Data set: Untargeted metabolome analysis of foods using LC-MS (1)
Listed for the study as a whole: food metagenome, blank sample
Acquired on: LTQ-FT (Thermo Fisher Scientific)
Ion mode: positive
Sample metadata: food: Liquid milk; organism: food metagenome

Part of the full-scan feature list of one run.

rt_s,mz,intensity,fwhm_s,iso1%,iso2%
2565,518.281,4.1e4,11,-,-
2565,925.871,3.6e4,9,-,-
2565,869.292,3.4e4,17,-,-
2566,1128.466,1.3e5,24,104,-
2566,1289.963,1.0e5,24,-,-
2566,821.522,6.0e4,24,-,-
2566,690.487,5.3e4,21,-,-
2566,798.112,5.2e4,26,-,-
2566,621.066,4.6e4,34,-,-
2566,798.278,4.2e4,24,-,-
2566,915.207,4.2e4,15,-,-
2566,789.116,4.1e4,34,-,-
2566,621.210,3.9e4,32,-,-
2566,552.393,3.5e4,25,-,-
2566,1003.080,3.4e4,20,211,-
2566,1380.922,2.7e4,17,-,-
2566,756.312,2.6e4,17,-,-
2566,394.568,2.6e4,30,-,-
2568,901.681,2.4e5,11,-,-
2568,1128.716,1.9e5,20,-,-
2568,1126.100,1.7e5,11,70,-
2568,752.728,1.1e5,22,-,-
2568,1125.851,1.0e5,11,155,-
2568,620.924,6.7e4,22,-,-
2568,1003.303,6.2e4,26,-,-
2568,1125.599,5.6e4,9,-,-
2568,613.762,5.2e4,19,-,-
2568,620.780,4.6e4,30,-,-
2568,1003.191,4.0e4,34,184,-
2568,750.901,3.4e4,15,126,-
2568,1169.231,3.3e4,19,-,-
2568,820.792,3.2e4,28,-,-
2568,695.286,3.1e4,13,-,-
2568,695.211,3.1e4,13,-,-
2568,752.476,2.8e4,24,-,-
2570,900.680,2.6e5,9,-,-
2570,752.811,1.2e5,22,-,-
2570,1129.094,1.1e5,13,-,-
2570,1289.677,9.1e4,18,-,-
2570,903.273,7.0e4,17,-,-
2570,753.061,6.9e4,13,-,-
2570,1289.819,6.7e4,30,-,-
2570,1128.340,6.2e4,22,46,-
2570,1290.248,5.2e4,20,-,-
2570,695.134,5.1e4,18,-,-
2570,1129.218,5.1e4,17,-,-
2570,695.057,4.8e4,15,-,-
2570,690.514,4.3e4,15,-,-
2570,694.903,4.0e4,22,-,-
2570,751.068,3.8e4,13,-,-
2570,756.230,3.0e4,20,-,-
2570,552.413,2.9e4,13,-,-
2572,821.157,1.7e5,22,-,-
2572,752.895,1.3e5,20,-,-
2572,821.249,1.3e5,20,-,-
2572,752.644,8.1e4,22,83,-
2572,631.360,7.6e4,11,77,-
2572,566.702,7.2e4,16,-,-
2572,902.972,6.5e4,26,86,-
2572,868.891,4.8e4,32,-,-
2572,952.976,4.7e4,11,85,-
2572,752.561,4.3e4,30,-,-
2572,690.478,4.0e4,20,-,-
2572,694.819,3.1e4,15,-,-
2574,567.118,3.6e5,13,-,-
2574,1128.591,1.7e5,22,-,-
2574,1128.842,1.7e5,20,-,-
2574,903.173,7.0e4,29,-,-
2574,1289.532,6.6e4,22,-,-
2574,1003.637,6.0e4,18,-,-
2574,694.980,4.3e4,18,-,-
2574,869.092,3.4e4,32,-,-
2574,980.294,3.3e4,16,-,-
2574,735.473,3.2e4,11,-,-
2574,472.265,2.9e4,11,-,-
2574,552.388,2.7e4,36,-,-
2576,708.396,3.0e5,11,-,-
2576,820.975,9.7e4,26,-,-
2576,821.430,7.8e4,26,-,-
2576,724.578,7.4e4,26,-,-
2576,943.191,5.9e4,15,158,-
2576,820.883,5.8e4,18,-,-
2576,802.332,4.0e4,18,-,-
2576,821.613,3.6e4,24,-,-
2576,797.944,3.5e4,32,-,-
2576,684.237,3.3e4,26,-,-
2578,821.066,1.5e5,18,-,-
2578,753.145,5.7e4,24,-,-
2578,1290.105,5.3e4,26,-,-
2578,566.903,3.8e4,14,-,-
2578,735.553,3.5e4,16,-,-
2578,802.241,3.3e4,24,-,-
2578,882.465,2.9e4,24,-,-
2579,821.339,1.0e5,26,-,-
2579,613.784,3.6e4,15,-,-
2579,802.422,3.5e4,17,-,-
2579,1102.582,3.2e4,20,-,-
2581,847.677,5.0e4,17,-,-
2581,802.058,3.4e4,11,-,-
2581,749.700,3.1e4,13,97,-
